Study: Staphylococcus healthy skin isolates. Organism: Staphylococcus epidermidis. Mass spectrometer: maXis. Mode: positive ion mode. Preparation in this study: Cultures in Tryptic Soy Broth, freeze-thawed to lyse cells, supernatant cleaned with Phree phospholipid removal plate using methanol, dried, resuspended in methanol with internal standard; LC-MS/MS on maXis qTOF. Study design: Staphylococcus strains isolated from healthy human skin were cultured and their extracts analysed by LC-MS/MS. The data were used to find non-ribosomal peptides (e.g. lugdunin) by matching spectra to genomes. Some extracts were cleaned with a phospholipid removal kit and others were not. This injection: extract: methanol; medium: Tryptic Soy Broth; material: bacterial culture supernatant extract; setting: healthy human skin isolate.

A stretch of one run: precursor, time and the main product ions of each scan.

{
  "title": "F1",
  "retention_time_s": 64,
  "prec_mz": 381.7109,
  "mass_to_charge": [136.076, 380.192, 215.140, 292.131, 381.710, 129.102, 240.137, 239.149, 270.149, 181.093, 207.115, 110.071, 137.078, 235.107, 156.079, 120.081, 173.090, 367.208],
  "abundance": [999, 709, 708, 488, 437, 304, 240, 227, 184, 180, 171, 156, 150, 129, 124, 124, 116, 109]
}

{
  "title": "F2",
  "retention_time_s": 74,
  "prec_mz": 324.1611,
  "mass_to_charge": [272.136, 229.159, 120.084, 207.101, 200.154, 301.159, 129.099, 112.083, 183.158, 227.118, 247.145, 254.071, 162.069, 213.083, 272.178, 273.142, 176.072, 209.102],
  "abundance": [999, 551, 260, 249, 209, 177, 163, 157, 144, 138, 138, 131, 129, 129, 126, 122, 108, 106]
}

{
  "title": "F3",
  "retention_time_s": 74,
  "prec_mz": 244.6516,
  "mass_to_charge": [217.132, 115.087, 121.066, 86.098, 236.096, 197.167, 84.078, 229.105, 201.102, 240.137, 185.165, 130.087, 91.056, 243.139, 235.167, 174.133, 167.081, 125.067],
  "abundance": [999, 882, 792, 688, 649, 616, 603, 564, 545, 512, 467, 422, 402, 383, 376, 363, 350, 331]
}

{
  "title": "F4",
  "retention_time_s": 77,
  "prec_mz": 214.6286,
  "mass_to_charge": [130.049, 115.086, 84.048, 169.134, 170.137, 144.104, 202.114, 186.120, 211.145, 199.027, 173.128, 187.092, 213.120, 166.120, 173.107, 157.135, 147.063, 143.104],
  "abundance": [999, 878, 351, 311, 263, 255, 215, 212, 187, 178, 175, 147, 144, 136, 136, 133, 130, 125]
}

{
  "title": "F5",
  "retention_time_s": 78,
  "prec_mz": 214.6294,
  "mass_to_charge": [130.051, 185.126, 213.127, 170.062, 87.102, 200.152, 168.082, 169.133, 158.129, 168.121, 188.090, 157.136, 116.091, 148.037, 203.222, 170.081, 106.070, 130.017],
  "abundance": [999, 312, 256, 198, 157, 152, 137, 134, 132, 132, 132, 129, 127, 127, 127, 119, 117, 114]
}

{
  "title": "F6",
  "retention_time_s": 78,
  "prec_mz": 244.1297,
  "mass_to_charge": [244.130, 147.110, 147.076, 181.096, 201.127, 129.108, 183.109, 98.056, 211.153, 217.122, 168.056, 209.101, 130.084, 222.130, 242.133, 121.070, 86.097, 99.092],
  "abundance": [999, 181, 167, 156, 150, 128, 128, 108, 104, 98, 92, 85, 84, 80, 78, 77, 72, 72]
}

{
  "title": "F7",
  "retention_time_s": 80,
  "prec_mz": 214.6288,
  "mass_to_charge": [130.052, 102.059, 167.130, 147.078, 115.086, 173.131, 213.128, 157.134, 169.137, 126.091, 165.105, 129.087, 200.946, 198.135, 185.132, 203.143, 129.105, 144.109],
  "abundance": [999, 196, 193, 181, 162, 153, 151, 106, 106, 102, 100, 96, 91, 89, 87, 87, 77, 68]
}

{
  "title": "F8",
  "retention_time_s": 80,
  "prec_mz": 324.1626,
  "mass_to_charge": [272.135, 229.155, 301.159, 175.126, 183.153, 213.084, 208.115, 324.158, 230.162, 244.167, 207.104, 307.147, 235.106, 166.063, 93.072, 144.078, 200.151, 303.106],
  "abundance": [999, 769, 304, 238, 238, 204, 161, 157, 153, 150, 130, 130, 124, 120, 119, 119, 117, 117]
}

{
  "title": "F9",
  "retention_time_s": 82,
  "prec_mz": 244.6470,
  "mass_to_charge": [217.128, 226.152, 129.102, 147.113, 243.142, 147.081, 120.082, 104.057, 218.113, 217.102, 146.055, 170.060, 86.098, 198.118, 144.079, 121.077, 242.079, 128.107],
  "abundance": [999, 832, 790, 723, 713, 632, 576, 561, 542, 533, 523, 504, 471, 428, 414, 366, 366, 342]
}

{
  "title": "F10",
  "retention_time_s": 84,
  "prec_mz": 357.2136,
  "mass_to_charge": [242.152, 357.215, 227.108, 243.154, 208.107, 197.128, 244.129, 227.172, 147.082, 173.092, 183.153, 225.125, 131.116, 129.106, 242.114, 253.128, 268.176, 229.122],
  "abundance": [999, 813, 371, 266, 230, 217, 199, 181, 166, 166, 142, 142, 136, 120, 118, 106, 103, 101]
}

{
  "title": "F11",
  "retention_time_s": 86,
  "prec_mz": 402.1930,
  "mass_to_charge": [148.063, 230.115, 400.237, 270.181, 332.142, 235.090, 159.099, 158.098, 246.147, 175.117, 171.114, 232.131, 130.048, 229.118, 197.131, 187.108, 385.210, 203.108],
  "abundance": [999, 801, 799, 771, 555, 504, 394, 367, 360, 357, 319, 286, 265, 265, 261, 249, 232, 212]
}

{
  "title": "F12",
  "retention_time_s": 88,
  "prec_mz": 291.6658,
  "mass_to_charge": [240.133, 215.139, 129.102, 283.146, 118.086, 240.100, 247.154, 129.066, 219.160, 241.137, 260.157, 86.099, 212.104, 254.149, 130.107, 181.133, 222.122, 84.043],
  "abundance": [999, 720, 506, 344, 334, 285, 242, 228, 220, 165, 160, 152, 149, 125, 118, 115, 115, 112]
}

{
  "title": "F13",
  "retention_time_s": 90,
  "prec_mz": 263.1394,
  "mass_to_charge": [263.139, 244.166, 157.133, 185.130, 168.089, 147.114, 245.169, 86.096, 129.100, 158.133, 227.133, 245.097, 187.107, 157.108, 245.133, 186.135, 130.075, 195.081],
  "abundance": [999, 269, 262, 130, 58, 44, 43, 36, 35, 35, 35, 35, 29, 29, 27, 27, 25, 25]
}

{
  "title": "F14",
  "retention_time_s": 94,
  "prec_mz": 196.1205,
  "mass_to_charge": [120.079, 130.086, 129.063, 147.113, 169.128, 169.096, 98.020, 100.080, 121.080, 84.080, 167.083, 106.130, 177.099, 103.059, 103.044],
  "abundance": [999, 799, 557, 485, 400, 347, 304, 276, 243, 238, 233, 209, 100, 90, 67]
}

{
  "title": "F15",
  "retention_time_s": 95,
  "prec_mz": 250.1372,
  "mass_to_charge": [120.082, 219.150, 235.123, 156.077, 110.069, 129.104, 121.082, 104.052, 178.079, 247.147, 220.154, 197.127, 236.116, 86.093, 188.056, 248.142, 157.077, 167.116],
  "abundance": [999, 643, 580, 560, 352, 235, 166, 160, 144, 99, 94, 85, 82, 77, 75, 74, 68, 67]
}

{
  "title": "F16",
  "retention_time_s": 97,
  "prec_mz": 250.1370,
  "mass_to_charge": [120.081, 219.150, 156.077, 247.142, 235.120, 110.074, 121.085, 104.054, 250.138, 111.076, 220.143, 169.130, 226.163, 178.087, 197.131, 175.118, 130.048, 167.033],
  "abundance": [999, 589, 456, 397, 353, 246, 180, 170, 108, 105, 96, 91, 87, 81, 69, 68, 64, 64]
}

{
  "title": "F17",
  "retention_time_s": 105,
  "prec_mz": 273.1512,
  "mass_to_charge": [230.112, 215.146, 119.080, 213.092, 118.089, 195.082, 231.121, 110.074, 199.115, 252.100, 212.102, 167.080, 106.043, 175.119, 183.151, 266.115, 155.082, 184.100],
  "abundance": [999, 406, 331, 211, 210, 208, 206, 196, 193, 191, 186, 181, 177, 176, 172, 169, 164, 153]
}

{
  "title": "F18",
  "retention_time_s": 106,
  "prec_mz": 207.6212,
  "mass_to_charge": [130.051, 171.114, 143.120, 84.044, 102.057, 147.078, 166.128, 206.107, 163.078, 199.114, 86.099, 116.092, 98.057, 200.105, 131.050, 155.119, 183.093, 84.021],
  "abundance": [999, 503, 379, 324, 249, 107, 94, 92, 79, 78, 70, 67, 63, 58, 57, 53, 47, 46]
}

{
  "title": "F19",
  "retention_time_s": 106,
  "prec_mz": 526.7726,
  "mass_to_charge": [341.217, 203.103, 244.166, 244.132, 223.155, 526.772, 110.071, 251.152, 286.177, 342.217, 215.134, 263.110, 327.168, 230.116, 235.117, 239.157, 178.137, 245.166],
  "abundance": [999, 662, 617, 497, 472, 299, 249, 233, 226, 191, 173, 170, 170, 169, 159, 152, 145, 144]
}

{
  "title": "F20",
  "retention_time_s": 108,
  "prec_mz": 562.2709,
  "mass_to_charge": [562.269, 331.159, 244.129, 245.074, 559.270, 560.271, 215.102, 344.148, 457.234, 559.322, 560.331, 245.126, 358.155, 429.233, 197.129, 185.093, 215.139, 316.157],
  "abundance": [999, 403, 192, 134, 130, 107, 104, 100, 89, 89, 84, 83, 72, 68, 67, 65, 65, 64]
}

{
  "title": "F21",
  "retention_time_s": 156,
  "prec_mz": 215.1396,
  "mass_to_charge": [215.139, 154.092, 105.050, 168.062, 185.179, 168.106, 213.125, 169.132, 198.076],
  "abundance": [999, 141, 118, 118, 116, 111, 83, 78, 49]
}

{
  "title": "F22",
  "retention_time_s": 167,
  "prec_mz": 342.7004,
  "mass_to_charge": [243.133, 230.114, 132.102, 213.086, 213.161, 215.141, 183.110, 133.063, 341.123, 213.063, 244.129, 229.161, 211.109, 212.101, 231.107, 296.184, 116.068, 340.177],
  "abundance": [999, 884, 781, 552, 473, 406, 398, 390, 340, 291, 246, 223, 220, 206, 182, 161, 144, 138]
}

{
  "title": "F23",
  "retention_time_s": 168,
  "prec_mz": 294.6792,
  "mass_to_charge": [116.071, 263.149, 235.155, 264.154, 183.151, 122.071, 236.159, 95.060, 117.074, 86.093, 122.055],
  "abundance": [999, 797, 448, 139, 91, 88, 86, 81, 73, 54, 39]
}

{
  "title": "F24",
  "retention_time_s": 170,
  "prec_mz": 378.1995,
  "mass_to_charge": [376.223, 229.156, 213.158, 245.129, 185.165, 230.154, 120.080, 217.133, 86.095, 243.135, 246.130, 218.133, 116.070, 244.131, 265.144, 197.129, 166.087, 201.124],
  "abundance": [999, 992, 279, 216, 184, 173, 140, 120, 52, 49, 47, 47, 46, 44, 41, 39, 38, 36]
}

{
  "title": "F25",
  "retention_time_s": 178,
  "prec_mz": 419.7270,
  "mass_to_charge": [230.114, 365.218, 231.118, 183.149, 245.131, 337.221, 217.133, 213.086, 252.134, 399.202, 155.082, 240.172],
  "abundance": [999, 149, 112, 96, 92, 84, 82, 74, 67, 58, 54, 30]
}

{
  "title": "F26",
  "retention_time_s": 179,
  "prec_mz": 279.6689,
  "mass_to_charge": [120.083, 171.150, 199.145, 166.086, 263.142, 169.139, 197.127, 183.133, 172.156, 121.087, 195.109, 182.107, 180.101, 264.141, 200.141, 172.127, 86.099, 148.068],
  "abundance": [999, 936, 674, 450, 275, 198, 166, 164, 143, 121, 103, 101, 98, 78, 66, 65, 64, 63]
}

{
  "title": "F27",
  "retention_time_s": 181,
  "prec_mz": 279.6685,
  "mass_to_charge": [120.082, 171.150, 199.142, 166.087, 263.134, 268.203, 183.115, 169.133, 197.128, 167.093, 120.058, 141.105, 200.142, 264.146, 166.040, 144.077, 256.166, 249.170],
  "abundance": [999, 762, 719, 643, 332, 199, 164, 157, 145, 143, 128, 118, 118, 116, 111, 100, 100, 86]
}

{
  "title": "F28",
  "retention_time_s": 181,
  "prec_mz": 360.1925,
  "mass_to_charge": [360.197, 199.181, 230.158, 227.171, 263.131, 229.147, 229.117, 213.120, 197.125, 182.070, 245.114, 219.124, 227.144, 128.109, 159.094, 358.204, 195.110, 132.102],
  "abundance": [999, 622, 562, 375, 312, 307, 274, 233, 226, 209, 207, 192, 192, 178, 168, 168, 161, 151]
}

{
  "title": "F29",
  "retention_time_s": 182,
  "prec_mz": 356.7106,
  "mass_to_charge": [229.156, 240.145, 199.179, 227.174, 230.154, 241.151, 217.134, 116.072, 337.197, 180.079, 183.124, 291.163, 181.099, 223.119, 212.148, 239.141, 277.123, 211.141],
  "abundance": [999, 498, 195, 167, 157, 133, 123, 96, 95, 95, 80, 80, 78, 78, 70, 61, 51, 48]
}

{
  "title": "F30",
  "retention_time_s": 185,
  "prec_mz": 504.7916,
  "mass_to_charge": [230.113, 229.155, 503.285, 231.117, 226.120, 213.089, 468.238, 230.159, 215.137, 329.189, 263.135, 325.193],
  "abundance": [999, 279, 148, 102, 75, 63, 47, 45, 44, 44, 34, 32]
}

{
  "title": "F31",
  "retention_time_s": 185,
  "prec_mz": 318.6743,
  "mass_to_charge": [116.071, 233.130, 261.161, 120.080, 261.126, 136.078, 233.163, 117.075, 234.131, 121.082, 183.153, 262.158, 262.133],
  "abundance": [999, 316, 306, 219, 202, 123, 123, 66, 54, 51, 35, 34, 30]
}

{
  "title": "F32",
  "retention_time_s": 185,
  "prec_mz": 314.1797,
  "mass_to_charge": [217.135, 245.132, 229.157, 86.098, 155.077, 166.093, 183.139, 223.152, 121.058, 229.124, 117.079, 246.145, 215.136, 132.104, 227.109, 218.137, 278.161, 297.095],
  "abundance": [999, 539, 458, 388, 331, 176, 167, 160, 140, 140, 131, 120, 117, 115, 113, 108, 106, 104]
}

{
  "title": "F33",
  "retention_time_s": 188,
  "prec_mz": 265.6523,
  "mass_to_charge": [155.082, 86.096, 256.142, 127.087, 229.152, 183.145, 252.134, 115.084, 228.129, 217.135, 243.156, 132.102, 250.785, 127.061, 128.092, 132.071, 246.130, 245.104],
  "abundance": [999, 727, 586, 583, 378, 307, 263, 253, 247, 240, 211, 195, 170, 144, 144, 128, 128, 109]
}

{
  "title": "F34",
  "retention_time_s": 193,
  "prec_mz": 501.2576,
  "mass_to_charge": [230.113, 231.114, 215.138, 213.087, 173.128, 183.151, 365.219, 337.222, 261.124, 340.163, 252.137, 245.131, 453.242, 301.193],
  "abundance": [999, 105, 105, 82, 71, 62, 60, 52, 51, 50, 49, 35, 35, 32]
}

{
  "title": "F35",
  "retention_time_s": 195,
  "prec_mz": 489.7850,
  "mass_to_charge": [326.209, 229.156, 203.103, 116.073, 327.212, 340.161, 226.118, 173.131, 199.146, 453.246, 201.123, 230.156, 342.175, 245.126, 247.158, 171.149, 455.267, 454.227],
  "abundance": [999, 692, 384, 314, 202, 200, 166, 156, 137, 114, 112, 105, 93, 72, 69, 65, 54, 48]
}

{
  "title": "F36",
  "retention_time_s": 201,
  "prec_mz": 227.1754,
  "mass_to_charge": [227.179, 156.167, 182.148, 138.073, 210.107, 209.104, 199.177],
  "abundance": [999, 131, 120, 113, 81, 39, 35]
}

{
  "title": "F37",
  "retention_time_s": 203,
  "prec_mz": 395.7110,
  "mass_to_charge": [229.155, 245.128, 217.130, 261.126, 120.082, 197.129, 237.127, 302.154, 86.097, 136.077, 116.065, 233.132, 262.130, 118.084, 383.224, 223.155, 290.147, 230.131],
  "abundance": [999, 371, 312, 215, 166, 138, 125, 117, 114, 113, 100, 88, 81, 81, 80, 75, 74, 69]
}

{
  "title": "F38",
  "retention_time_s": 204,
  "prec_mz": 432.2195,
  "mass_to_charge": [120.082, 223.109, 227.105, 229.155, 217.133, 116.074, 169.097, 199.105, 121.083, 245.131, 326.171, 316.169, 224.108, 244.130, 413.221, 270.164, 159.091, 185.164],
  "abundance": [999, 573, 175, 131, 87, 85, 84, 83, 83, 83, 81, 78, 71, 70, 66, 63, 61, 46]
}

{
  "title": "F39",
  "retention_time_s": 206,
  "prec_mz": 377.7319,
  "mass_to_charge": [229.156, 290.139, 296.196, 263.137, 360.185, 169.133, 120.084, 197.124, 282.193, 197.109, 217.139, 265.168, 230.157, 233.128, 283.187, 237.170, 228.135, 225.178],
  "abundance": [999, 525, 468, 295, 282, 279, 251, 210, 169, 166, 159, 150, 142, 129, 128, 126, 120, 117]
}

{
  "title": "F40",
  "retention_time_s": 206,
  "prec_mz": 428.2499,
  "mass_to_charge": [229.156, 397.240, 116.072, 263.140, 205.094, 360.196, 215.140, 298.174, 199.114, 130.068, 197.132, 116.053, 360.165, 166.066, 301.128, 169.132, 244.125, 297.191],
  "abundance": [999, 393, 370, 308, 299, 287, 241, 231, 189, 177, 172, 162, 158, 142, 141, 140, 133, 130]
}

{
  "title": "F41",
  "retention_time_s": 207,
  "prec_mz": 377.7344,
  "mass_to_charge": [229.155, 116.071, 282.189, 230.158, 312.182, 225.170, 290.143, 217.132, 118.086, 169.132],
  "abundance": [999, 168, 118, 99, 52, 47, 45, 41, 35, 34]
}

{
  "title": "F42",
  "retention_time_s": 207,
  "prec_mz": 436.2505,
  "mass_to_charge": [213.159, 118.087, 217.137, 244.129, 316.165, 344.179, 284.194, 245.127, 227.106, 185.163, 116.074, 217.113, 317.164, 229.156, 214.164, 218.133, 183.145, 344.148],
  "abundance": [999, 878, 640, 446, 428, 402, 330, 284, 277, 267, 254, 250, 250, 242, 240, 221, 202, 200]
}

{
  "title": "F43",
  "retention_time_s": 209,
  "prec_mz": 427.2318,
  "mass_to_charge": [427.238, 130.064, 298.177, 169.076, 229.151, 298.121, 314.150, 118.088, 225.141, 263.137, 215.147, 270.184, 343.192, 323.202, 251.137, 116.073, 161.056, 252.146],
  "abundance": [999, 516, 505, 392, 351, 342, 326, 292, 278, 270, 201, 162, 138, 125, 122, 113, 113, 108]
}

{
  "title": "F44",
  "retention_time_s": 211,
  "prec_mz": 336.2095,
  "mass_to_charge": [132.102, 120.080, 199.143, 86.095, 171.148, 126.052, 314.185, 195.112, 167.121, 294.176, 315.184, 217.135, 296.191, 103.058, 211.145, 246.139, 195.083, 121.077],
  "abundance": [999, 743, 687, 668, 413, 307, 287, 232, 212, 185, 175, 168, 157, 152, 141, 128, 121, 119]
}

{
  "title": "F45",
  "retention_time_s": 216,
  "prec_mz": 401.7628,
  "mass_to_charge": [229.157, 251.152, 364.230, 230.156, 376.200, 234.124, 252.148, 116.070, 183.152, 365.238, 211.145, 261.139, 249.096, 167.067, 190.130, 178.138, 166.054, 377.206],
  "abundance": [999, 315, 193, 132, 130, 121, 100, 94, 79, 67, 60, 60, 59, 48, 48, 47, 45, 45]
}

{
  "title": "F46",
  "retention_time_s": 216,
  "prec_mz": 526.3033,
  "mass_to_charge": [526.301, 229.157, 215.141, 227.156, 171.089, 395.232, 524.284, 312.170, 116.073, 181.099, 244.127, 313.168, 245.121, 158.086, 284.177, 250.158, 413.222, 235.147],
  "abundance": [999, 555, 324, 253, 221, 215, 183, 179, 150, 136, 120, 100, 85, 78, 76, 74, 67, 56]
}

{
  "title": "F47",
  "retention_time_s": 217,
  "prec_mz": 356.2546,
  "mass_to_charge": [356.253, 243.168, 154.163, 245.135, 281.112, 239.179, 175.106, 211.179, 155.166, 148.049, 244.179, 266.083, 341.204, 224.057, 154.135, 299.040, 327.187, 212.182],
  "abundance": [999, 256, 118, 118, 111, 103, 94, 85, 75, 74, 65, 62, 60, 57, 56, 56, 52, 51]
}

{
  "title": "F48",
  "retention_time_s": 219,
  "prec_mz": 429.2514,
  "mass_to_charge": [229.158, 116.069, 227.156, 298.178, 215.139, 296.106, 299.108, 268.166, 169.077, 270.150, 120.085, 146.074, 427.301, 171.092, 185.073, 426.196, 244.139, 215.098],
  "abundance": [999, 662, 560, 539, 518, 419, 372, 316, 302, 293, 243, 243, 240, 237, 237, 237, 231, 217]
}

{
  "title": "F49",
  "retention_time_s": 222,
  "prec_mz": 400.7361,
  "mass_to_charge": [116.070, 362.188, 229.151, 175.107, 86.099, 217.140, 185.160, 329.213, 326.172, 179.112, 110.072, 170.061, 332.144, 335.190, 374.141, 160.060, 189.132, 293.154],
  "abundance": [999, 454, 369, 243, 178, 168, 140, 140, 136, 130, 128, 124, 115, 113, 109, 107, 105, 105]
}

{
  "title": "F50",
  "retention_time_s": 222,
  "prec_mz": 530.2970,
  "mass_to_charge": [229.155, 530.294, 215.139, 155.081, 244.130, 185.171, 230.158, 183.147, 272.156, 195.114, 213.161, 284.141, 245.125, 377.236, 230.118, 302.151, 425.267, 247.126],
  "abundance": [999, 403, 389, 139, 138, 94, 91, 77, 76, 74, 72, 72, 71, 70, 67, 67, 66, 65]
}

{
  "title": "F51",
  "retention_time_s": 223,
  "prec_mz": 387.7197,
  "mass_to_charge": [229.154, 230.159, 116.069, 302.165, 257.138, 230.133, 285.141, 184.078, 357.195, 385.221, 302.142, 197.105, 258.136, 215.138, 171.148, 217.131, 246.147, 186.089],
  "abundance": [999, 194, 182, 181, 173, 144, 129, 125, 123, 118, 100, 91, 90, 85, 76, 74, 73, 71]
}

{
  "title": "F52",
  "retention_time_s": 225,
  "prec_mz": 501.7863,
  "mass_to_charge": [229.155, 383.229, 185.166, 217.135, 213.159, 286.177, 376.225, 230.117, 245.111, 116.071, 244.132, 261.120, 183.148, 384.222, 245.133, 279.167, 155.081, 233.124],
  "abundance": [999, 523, 409, 227, 216, 214, 170, 163, 156, 155, 136, 130, 112, 107, 104, 99, 95, 94]
}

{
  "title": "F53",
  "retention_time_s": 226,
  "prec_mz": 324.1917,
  "mass_to_charge": [179.125, 278.190, 165.073, 244.123, 176.069, 181.119, 253.175, 305.177, 221.057, 226.116, 282.132, 257.145, 89.071, 207.116, 199.135, 322.201, 130.057, 295.153],
  "abundance": [999, 850, 744, 733, 680, 637, 627, 585, 563, 563, 563, 521, 510, 500, 414, 404, 351, 340]
}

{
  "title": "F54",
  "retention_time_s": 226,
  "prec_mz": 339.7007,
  "mass_to_charge": [116.069, 212.118, 325.201, 185.115, 326.138, 223.085, 229.154, 213.105, 213.085, 171.113, 195.059, 200.057, 143.116, 296.005, 211.187, 136.070, 295.081, 142.097],
  "abundance": [999, 524, 482, 185, 157, 154, 118, 101, 90, 87, 80, 78, 76, 76, 74, 72, 72, 67]
}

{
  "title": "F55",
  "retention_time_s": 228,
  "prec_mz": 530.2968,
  "mass_to_charge": [229.156, 530.296, 230.157, 244.131, 383.235, 120.079, 116.073, 155.091, 302.156, 515.316, 487.246, 245.118, 147.080, 263.146, 377.221, 269.195, 156.064, 433.249],
  "abundance": [999, 320, 197, 146, 100, 86, 81, 80, 64, 64, 63, 61, 60, 60, 54, 53, 51, 51]
}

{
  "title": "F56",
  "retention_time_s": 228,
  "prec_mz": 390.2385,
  "mass_to_charge": [390.244, 188.146, 116.071, 277.157, 245.166, 189.149, 229.153, 117.077, 273.159, 388.211, 132.103, 301.143, 305.107, 257.151, 284.158, 388.157, 203.144, 365.080],
  "abundance": [999, 280, 271, 248, 180, 179, 152, 142, 117, 112, 105, 95, 92, 91, 91, 87, 85, 84]
}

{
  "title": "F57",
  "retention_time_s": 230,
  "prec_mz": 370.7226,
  "mass_to_charge": [244.128, 273.195, 301.189, 160.112, 302.196, 274.198, 227.102, 239.171, 116.068, 226.121, 211.189, 175.131, 246.102, 153.036, 161.116, 299.183, 130.060, 244.171],
  "abundance": [999, 605, 563, 397, 248, 178, 168, 112, 105, 97, 92, 90, 86, 85, 81, 78, 76, 75]
}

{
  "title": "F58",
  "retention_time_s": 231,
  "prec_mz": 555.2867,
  "mass_to_charge": [223.110, 120.081, 264.135, 236.141, 215.138, 227.106, 247.146, 229.152, 217.137, 245.123, 219.151, 553.339, 219.113, 326.204, 548.275, 263.139, 200.140, 116.071],
  "abundance": [999, 701, 619, 400, 365, 361, 339, 312, 311, 295, 266, 235, 231, 205, 188, 187, 176, 146]
}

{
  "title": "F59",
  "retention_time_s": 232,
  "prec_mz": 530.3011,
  "mass_to_charge": [255.113, 283.107, 227.119, 229.155, 380.161, 256.116, 511.259, 284.111, 381.168, 228.123, 493.244, 530.300, 230.156],
  "abundance": [999, 775, 653, 374, 290, 186, 157, 98, 75, 62, 48, 36, 35]
}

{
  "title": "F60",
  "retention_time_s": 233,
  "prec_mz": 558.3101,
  "mass_to_charge": [236.140, 264.133, 215.137, 219.109, 360.182, 263.137, 229.158, 237.125, 265.139, 523.292, 245.119, 556.295, 264.074, 211.131, 163.049, 244.133, 342.187, 229.127],
  "abundance": [999, 967, 294, 276, 276, 227, 215, 183, 171, 160, 139, 135, 133, 126, 121, 118, 114, 106]
}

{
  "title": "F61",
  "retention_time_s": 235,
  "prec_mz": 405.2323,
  "mass_to_charge": [244.127, 342.217, 370.210, 245.130, 227.102, 229.132, 223.147, 243.149, 239.173, 371.222, 130.064, 391.273, 212.102, 228.099, 147.082, 246.132, 324.206, 342.177],
  "abundance": [999, 227, 206, 173, 171, 148, 147, 127, 119, 103, 102, 80, 68, 64, 61, 59, 57, 56]
}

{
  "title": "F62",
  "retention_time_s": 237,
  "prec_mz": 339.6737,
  "mass_to_charge": [325.145, 258.061, 116.072, 240.047, 184.159, 166.125, 325.114, 243.081, 297.077, 307.133, 179.075, 212.054, 231.116, 230.079, 166.047, 259.106, 244.114, 257.061],
  "abundance": [999, 834, 656, 138, 123, 99, 89, 88, 84, 81, 80, 74, 74, 73, 72, 72, 69, 69]
}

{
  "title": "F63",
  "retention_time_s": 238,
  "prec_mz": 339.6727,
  "mass_to_charge": [116.071, 325.141, 258.063, 326.154, 257.078, 232.133, 231.129, 86.099, 259.075, 211.120, 263.074, 175.121, 244.139, 194.112, 229.157, 244.077, 158.055, 261.112],
  "abundance": [999, 800, 351, 338, 312, 135, 132, 118, 114, 105, 105, 101, 101, 82, 81, 79, 78, 78]
}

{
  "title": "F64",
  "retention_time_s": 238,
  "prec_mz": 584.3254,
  "mass_to_charge": [360.192, 344.181, 230.116, 229.156, 326.212, 199.113, 241.151, 584.329, 361.195, 213.159, 227.107, 263.136, 242.143, 120.081, 228.102, 375.224, 415.223, 455.261],
  "abundance": [999, 965, 496, 458, 428, 409, 385, 373, 368, 347, 296, 287, 279, 260, 247, 247, 245, 243]
}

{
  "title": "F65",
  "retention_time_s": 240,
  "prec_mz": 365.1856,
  "mass_to_charge": [365.182, 244.100, 120.071, 167.069, 275.103, 198.081, 323.021, 86.096, 321.098, 220.138, 244.130, 249.137, 185.064, 343.225, 347.249, 262.190, 319.183, 284.042],
  "abundance": [999, 156, 141, 133, 131, 122, 122, 112, 106, 99, 97, 97, 91, 89, 89, 85, 85, 82]
}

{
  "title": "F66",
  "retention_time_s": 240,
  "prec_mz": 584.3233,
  "mass_to_charge": [326.212, 231.126, 259.120, 360.192, 469.249, 211.148, 183.150, 584.332, 327.210, 116.069, 187.108, 242.151, 427.270, 229.153, 356.165, 344.179, 244.137, 470.254],
  "abundance": [999, 692, 686, 519, 499, 498, 429, 427, 290, 258, 202, 160, 158, 156, 156, 155, 147, 146]
}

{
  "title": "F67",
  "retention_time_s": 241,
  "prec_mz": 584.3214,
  "mass_to_charge": [326.207, 211.145, 231.121, 469.256, 259.121, 183.147, 360.195, 327.215, 356.173, 116.071, 213.165, 344.177, 230.123, 263.138, 242.145, 260.124, 133.068, 441.281],
  "abundance": [999, 868, 859, 742, 694, 662, 476, 278, 276, 228, 220, 211, 197, 184, 147, 145, 142, 142]
}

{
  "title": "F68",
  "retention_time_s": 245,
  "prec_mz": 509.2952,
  "mass_to_charge": [281.150, 394.232, 229.155, 282.155, 366.243, 116.069, 326.211, 395.240, 217.125, 366.201, 183.155, 227.101, 255.112, 285.122, 283.111, 434.168, 490.266, 403.129],
  "abundance": [999, 733, 261, 243, 147, 136, 134, 111, 89, 87, 83, 74, 66, 66, 64, 63, 62, 57]
}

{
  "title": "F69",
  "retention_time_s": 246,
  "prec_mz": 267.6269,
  "mass_to_charge": [185.072, 111.068, 213.072, 167.057, 110.069, 186.069, 221.129, 178.132, 223.156, 208.157, 263.129, 108.061, 252.159, 233.147, 195.045, 166.059, 93.046, 214.081],
  "abundance": [999, 431, 431, 307, 289, 289, 273, 270, 231, 210, 206, 200, 197, 176, 167, 164, 152, 149]
}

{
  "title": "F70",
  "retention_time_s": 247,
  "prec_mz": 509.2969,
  "mass_to_charge": [281.148, 394.230, 509.295, 116.068, 229.152, 395.233, 230.161, 211.147, 244.135, 366.250, 282.159, 283.115, 245.116, 326.212, 317.199, 277.190, 194.115, 184.092],
  "abundance": [999, 760, 293, 273, 216, 205, 164, 163, 152, 149, 142, 135, 127, 124, 104, 99, 97, 91]
}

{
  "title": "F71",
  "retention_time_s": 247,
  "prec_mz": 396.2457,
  "mass_to_charge": [229.155, 212.118, 325.204, 280.136, 353.195, 353.133, 326.211, 213.120, 195.055, 308.141, 192.127, 185.071, 213.042, 281.146, 185.106, 383.196, 330.696, 116.076],
  "abundance": [999, 504, 366, 329, 301, 286, 262, 201, 194, 183, 170, 166, 159, 157, 144, 144, 142, 140]
}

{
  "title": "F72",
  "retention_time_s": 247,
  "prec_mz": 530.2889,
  "mass_to_charge": [229.152, 116.073, 183.150, 255.117, 302.156, 230.166, 263.143, 170.133, 215.139, 257.097, 212.065, 500.275, 317.178, 249.101, 485.265, 490.264, 219.096, 228.172],
  "abundance": [999, 337, 233, 175, 174, 166, 135, 120, 120, 108, 102, 100, 99, 97, 96, 96, 93, 93]
}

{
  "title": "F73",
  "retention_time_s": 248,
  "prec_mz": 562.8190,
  "mass_to_charge": [344.179, 229.154, 345.175, 455.267, 217.114, 171.153, 227.106, 285.129, 179.067, 245.124, 342.176, 455.244, 263.142, 199.125, 472.290, 201.119, 104.057, 118.081],
  "abundance": [999, 546, 308, 294, 238, 237, 233, 231, 205, 202, 200, 200, 176, 158, 157, 148, 145, 130]
}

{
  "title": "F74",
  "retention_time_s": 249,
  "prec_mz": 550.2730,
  "mass_to_charge": [230.114, 231.119, 183.151, 229.156, 365.226, 116.071, 326.212, 359.167, 211.138, 263.110, 337.216, 235.156, 367.234, 376.247, 548.240, 151.092, 327.212, 379.135],
  "abundance": [999, 286, 254, 209, 199, 182, 137, 131, 128, 126, 121, 114, 111, 111, 111, 97, 93, 93]
}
